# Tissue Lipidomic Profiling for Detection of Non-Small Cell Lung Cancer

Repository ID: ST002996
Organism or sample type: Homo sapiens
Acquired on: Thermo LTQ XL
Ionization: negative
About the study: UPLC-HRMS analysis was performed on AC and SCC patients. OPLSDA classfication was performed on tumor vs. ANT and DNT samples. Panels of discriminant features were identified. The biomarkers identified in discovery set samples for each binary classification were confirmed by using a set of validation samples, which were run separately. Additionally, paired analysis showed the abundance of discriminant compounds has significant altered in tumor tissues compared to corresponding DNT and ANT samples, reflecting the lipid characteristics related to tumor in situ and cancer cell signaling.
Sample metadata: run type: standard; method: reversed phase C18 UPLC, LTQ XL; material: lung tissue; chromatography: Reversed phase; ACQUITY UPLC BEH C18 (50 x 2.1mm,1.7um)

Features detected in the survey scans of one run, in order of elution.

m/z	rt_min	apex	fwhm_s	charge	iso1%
246.042	2.88	2.6e4	7	-	-
184.026	2.90	3.1e4	14	-	-
181.079	2.90	2.5e4	9	-	-
143.043	2.90	2.4e4	9	-	-
228.960	2.90	2.4e4	7	-	-
112.039	2.90	2.1e4	13	-	-
112.998	2.92	3.7e4	34	-	-
667.063	2.92	3.1e4	38	-	-
242.047	2.92	2.4e4	8	-	-
154.941	2.94	4.9e4	160	-	-
281.842	2.94	4.6e4	58	-	-
112.003	2.94	3.5e4	34	-	-
110.043	2.94	3.2e4	13	-	-
140.034	2.96	4.6e4	25	-	-
246.078	2.96	3.6e4	79	-	-
338.788	2.96	3.3e4	27	-	-
103.039	2.96	3.2e4	20	-	-
166.907	2.96	3.0e4	42	-	-
187.041	2.96	2.9e4	15	-	-
219.051	2.96	2.3e4	11	-	-
258.843	2.98	5.0e4	67	-	-
249.808	2.98	4.9e4	120	-	-
156.019	2.98	3.1e4	31	-	-
271.074	2.98	3.1e4	12	-	-
164.064	2.98	2.5e4	12	-	-
256.062	2.98	2.2e4	5	-	-
469.986	3.00	2.7e4	26	-	-
301.055	3.02	4.8e4	196	-	-
799.142	3.02	4.2e4	8	-	-
312.072	3.02	3.9e4	25	-	-
290.039	3.02	3.8e4	69	-	-
287.791	3.02	2.9e4	22	-	-
212.082	3.02	2.9e4	26	-	-
343.066	3.02	2.6e4	8	-	-
188.082	3.02	2.1e4	9	-	-
153.018	3.02	2.0e4	14	-	-
252.023	3.04	2.4e4	20	-	-
142.023	3.06	3.6e4	19	-	-
149.046	3.06	3.2e4	12	-	-
219.067	3.08	4.7e4	66	-	-
242.068	3.08	3.7e4	13	-	-
303.071	3.08	3.0e4	36	-	-
144.991	3.10	3.5e4	15	-	-
230.057	3.10	3.1e4	26	-	-
226.061	3.10	2.9e4	8	-	-
296.050	3.12	2.2e4	11	-	-
260.058	3.14	3.9e4	47	-	-
263.985	3.14	3.3e4	52	-	-
304.818	3.14	2.4e4	7	-	-
225.795	3.16	3.9e4	18	-	-
246.965	3.16	3.9e4	68	-	-
192.041	3.16	3.6e4	15	-	-
112.003	3.16	3.5e4	25	-	-
283.264	3.16	3.4e4	15	-	-
210.049	3.16	3.2e4	7	-	-
378.918	3.16	2.7e4	9	-	-
172.097	3.16	2.6e4	12	-	-
147.038	3.18	4.7e4	43	-	-
169.040	3.18	3.9e4	98	-	-
216.041	3.18	3.4e4	12	-	-
204.030	3.18	3.4e4	27	-	-
235.073	3.18	3.3e4	28	-	-
367.264	3.18	3.2e4	15	-	-
135.038	3.18	3.1e4	51	-	-
176.034	3.18	2.6e4	14	-	-
282.034	3.18	2.4e4	12	-	-
242.047	3.18	2.3e4	11	-	-
187.050	3.20	4.6e4	168	-	-
201.847	3.20	3.8e4	6	-	-
161.071	3.20	3.6e4	33	-	-
110.043	3.20	3.0e4	11	-	-
150.066	3.20	3.0e4	38	-	-
173.071	3.22	4.5e4	46	-	-
188.082	3.22	3.4e4	12	-	-
199.097	3.22	3.0e4	9	-	-
194.071	3.22	2.9e4	32	-	-
180.988	3.22	2.8e4	8	-	-
152.045	3.22	2.6e4	52	-	-
134.023	3.22	2.5e4	7	-	-
150.055	3.22	2.2e4	9	-	-
175.014	3.24	4.2e4	125	-	-
139.039	3.24	2.6e4	9	-	-
285.207	3.24	2.6e4	15	-	-
251.094	3.24	2.0e4	8	-	-
648.914	3.26	4.7e4	18	-	-
226.016	3.26	4.1e4	38	-	-
311.169	3.26	3.5e4	68	-	-
212.082	3.26	3.1e4	16	-	-
228.160	3.26	3.0e4	43	-	-
236.105	3.26	2.6e4	7	-	-
181.079	3.26	2.3e4	5	-	-
168.988	3.27	3.6e4	25	-	-
724.911	3.27	3.3e4	19	-	-
173.117	3.27	2.8e4	15	-	-
156.065	3.27	2.7e4	11	-	-
151.039	3.27	2.6e4	9	-	-
168.066	3.29	3.9e4	128	-	-
700.908	3.29	3.6e4	22	-	-
157.014	3.29	3.6e4	35	-	-
352.708	3.29	3.4e4	22	-	-
354.705	3.29	3.1e4	20	-	-
228.041	3.29	2.9e4	18	-	-
501.092	3.29	2.7e4	12	-	-
138.030	3.31	4.7e4	59	-	-
146.054	3.31	2.8e4	12	-	-
280.983	3.33	4.4e4	25	-	-
201.112	3.33	4.3e4	45	-	-
249.041	3.33	3.6e4	18	-	-
240.088	3.33	2.5e4	15	-	-
142.023	3.35	2.9e4	26	-	-
263.057	3.35	2.7e4	13	-	-
193.035	3.35	2.6e4	8	-	-
384.936	3.35	2.2e4	9	-	-
179.045	3.37	3.4e4	12	-	-
295.228	3.37	3.2e4	25	-	-
261.053	3.37	3.0e4	25	-	-
163.039	3.37	2.9e4	29	-	-
206.071	3.37	2.8e4	25	-	-
223.026	3.37	2.2e4	15	-	-
329.051	3.39	3.6e4	60	-	-
240.052	3.39	3.2e4	20	-	-
178.025	3.39	3.0e4	28	-	-
119.034	3.39	2.8e4	12	-	-
272.058	3.39	2.7e4	12	-	-
283.074	3.39	2.1e4	13	-	-
199.050	3.41	3.4e4	40	-	-
310.931	3.41	3.4e4	31	-	-
127.014	3.41	3.0e4	15	-	-
215.128	3.41	2.7e4	19	-	-
134.046	3.43	4.3e4	25	-	-
218.905	3.43	3.0e4	72	-	-
376.086	3.43	2.9e4	7	-	-
250.145	3.43	2.5e4	9	-	-
252.089	3.43	2.2e4	18	-	-
129.045	3.45	4.0e4	33	-	-
188.082	3.45	3.7e4	15	-	-
547.146	3.45	3.6e4	88	-	-
112.998	3.45	3.4e4	12	-	-
215.993	3.45	3.2e4	12	-	-
235.073	3.45	2.8e4	12	-	-
272.859	3.45	2.6e4	8	-	-
155.070	3.45	2.5e4	14	-	-
242.068	3.45	2.4e4	11	-	-
202.025	3.47	2.9e4	15	-	-
177.066	3.47	2.9e4	8	-	-
300.089	3.47	2.6e4	19	-	-
112.989	3.49	3.9e4	18	-	-
158.054	3.49	3.5e4	53	-	-
217.072	3.49	2.9e4	18	-	-
134.046	3.51	4.1e4	6	-	-
139.003	3.51	2.8e4	25	-	-
221.800	3.53	4.0e4	11	-	-
159.038	3.53	3.6e4	21	-	-
367.264	3.53	2.9e4	12	-	-
119.946	3.53	2.6e4	14	-	-
135.044	3.55	2.4e4	5	-	-
129.974	3.57	3.5e4	79	-	-
145.022	3.57	2.8e4	9	-	-
312.071	3.59	3.9e4	8	-	-
152.063	3.59	3.1e4	9	-	-
409.097	3.59	3.0e4	33	-	-
194.072	3.59	2.9e4	9	-	-
111.007	3.61	3.2e4	112	-	-
246.965	3.61	2.8e4	11	-	-
354.705	3.61	2.3e4	5	-	-
271.103	3.63	4.1e4	20	-	-
143.043	3.63	2.9e4	43	-	-
179.045	3.63	2.9e4	12	-	-
160.039	3.63	2.7e4	12	-	-
160.841	3.63	2.7e4	11	-	-
163.022	3.63	2.3e4	8	-	-
204.041	3.65	4.1e4	63	-	-
145.086	3.65	4.0e4	253	-	-
188.009	3.65	3.7e4	61	-	-
215.993	3.65	3.0e4	6	-	-
247.921	3.65	2.6e4	31	-	-
329.050	3.67	4.0e4	36	-	-
231.931	3.67	3.7e4	75	-	-
469.986	3.67	3.4e4	78	-	-
172.062	3.67	2.8e4	9	-	-
214.025	3.69	3.1e4	11	-	-
144.991	3.69	3.1e4	20	-	-
212.082	3.69	2.9e4	19	-	-
131.024	3.69	2.6e4	9	-	-
160.998	3.71	3.5e4	7	-	-
352.708	3.71	2.8e4	15	-	-
196.044	3.71	2.5e4	19	-	-
343.114	3.73	3.8e4	42	-	-
145.014	3.73	3.5e4	62	-	-
129.044	3.73	3.4e4	32	-	-
290.039	3.73	3.4e4	48	-	-
173.830	3.73	3.2e4	34	-	-
271.074	3.73	2.9e4	12	-	-
376.086	3.73	2.5e4	12	-	-
282.034	3.74	2.5e4	22	-	-
215.128	3.74	2.3e4	12	-	-
117.044	3.76	4.1e4	94	-	-
216.031	3.76	4.1e4	52	-	-
301.018	3.76	3.9e4	28	-	-
181.062	3.76	2.3e4	13	-	-
